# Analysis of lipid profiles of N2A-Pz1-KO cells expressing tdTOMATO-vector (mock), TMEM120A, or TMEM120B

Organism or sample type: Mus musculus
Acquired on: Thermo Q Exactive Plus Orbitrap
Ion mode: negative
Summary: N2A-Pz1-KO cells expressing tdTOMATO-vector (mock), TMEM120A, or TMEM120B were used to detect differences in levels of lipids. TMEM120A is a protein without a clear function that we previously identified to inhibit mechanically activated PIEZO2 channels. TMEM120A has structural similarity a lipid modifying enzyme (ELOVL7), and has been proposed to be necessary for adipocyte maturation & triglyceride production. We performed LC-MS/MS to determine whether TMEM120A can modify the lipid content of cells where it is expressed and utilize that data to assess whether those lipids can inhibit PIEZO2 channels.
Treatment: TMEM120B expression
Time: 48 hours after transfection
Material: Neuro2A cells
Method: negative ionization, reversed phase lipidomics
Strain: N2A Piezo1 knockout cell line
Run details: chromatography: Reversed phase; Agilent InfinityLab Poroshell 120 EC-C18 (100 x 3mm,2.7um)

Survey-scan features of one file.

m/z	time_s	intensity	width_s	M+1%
663.612	898	6.7e4	8	-
723.572	898	5.5e4	6	-
639.557	899	3.4e5	11	-
986.708	899	9.4e4	10	54
651.912	899	6.9e4	13	-
501.467	899	6.2e4	10	-
666.640	899	6.1e4	6	-
1148.339	899	6.7e4	12	117
868.645	899	6.3e4	4	-
263.035	899	5.0e4	6	-
242.221	899	4.9e4	6	-
549.561	900	2.8e5	21	-
601.562	900	1.7e5	10	-
618.584	900	1.7e5	11	-
1149.849	900	1.2e5	11	42
627.569	900	9.3e4	10	-
966.721	900	7.8e4	16	-
318.905	900	6.8e4	26	-
1136.842	900	6.7e4	11	-
714.598	900	5.6e4	13	-
627.622	900	5.3e4	2	-
713.997	900	3.6e5	17	-
653.583	900	3.4e5	11	-
1012.723	900	2.4e5	14	67
700.990	900	1.4e5	16	-
649.624	900	9.1e4	6	-
288.998	900	7.2e4	309	-
745.647	900	5.6e4	5	-
1024.805	900	5.0e4	6	-
743.641	901	2.6e5	11	-
933.693	901	2.4e5	16	-
687.608	901	2.0e5	9	-
648.631	901	2.0e5	9	-
790.656	901	9.5e4	11	-
790.541	901	7.7e4	9	-
443.066	901	6.3e4	52	-
692.658	901	2.3e5	11	46
852.653	901	1.7e5	13	-
550.564	901	1.3e5	18	-
734.603	901	1.2e5	11	-
653.619	901	8.9e4	10	-
831.819	901	8.8e4	10	-
959.712	901	6.6e4	17	-
1163.361	901	6.2e4	18	-
880.660	901	6.2e4	13	-
686.974	901	5.5e4	4	106
967.724	901	5.3e4	6	-
740.678	901	4.9e4	10	-
1161.849	901	4.6e4	5	143
734.667	902	3.6e5	10	56
257.240	902	1.1e5	9	-
1149.346	902	9.8e4	8	-
714.635	902	7.6e4	11	-
619.587	902	7.0e4	13	-
628.562	902	6.5e4	10	-
738.662	902	6.5e4	13	-
595.542	902	6.4e4	37	-
325.311	902	4.7e4	44	-
906.676	902	2.0e5	17	87
725.997	902	1.7e5	18	-
648.620	902	1.6e5	5	-
854.668	902	1.2e5	13	63
685.580	902	1.1e5	10	-
737.642	902	5.7e4	10	-
477.027	902	5.2e4	50	-
527.483	902	4.9e4	5	-
1137.345	902	4.6e4	5	-
771.576	902	4.5e4	7	-
721.600	903	6.4e4	9	-
492.889	903	6.2e4	303	-
1038.738	903	5.9e4	10	-
934.697	903	1.4e5	13	-
1150.352	903	7.4e4	15	-
738.643	903	7.0e4	8	74
688.555	903	6.0e4	9	-
871.630	903	4.7e4	5	-
919.720	903	4.5e4	15	-
726.503	904	2.3e5	18	103
241.020	904	1.8e5	235	-
744.644	904	1.4e5	11	-
685.592	904	1.2e5	8	-
651.949	904	1.2e5	119	-
257.240	904	1.2e5	4	-
519.348	904	1.1e5	198	-
1026.821	904	8.4e4	7	-
808.615	904	7.3e4	12	-
1162.857	904	6.9e4	9	-
623.954	904	5.7e4	54	-
267.144	904	5.5e4	141	-
772.620	904	5.1e4	8	-
722.668	904	2.4e5	11	54
645.562	904	1.7e5	10	-
679.600	904	1.3e5	11	50
745.599	904	7.8e4	7	-
878.667	904	7.3e4	13	-
644.599	904	6.9e4	9	-
618.532	904	6.9e4	12	-
821.285	904	6.6e4	26	-
263.950	904	6.4e4	80	-
667.661	904	6.0e4	8	-
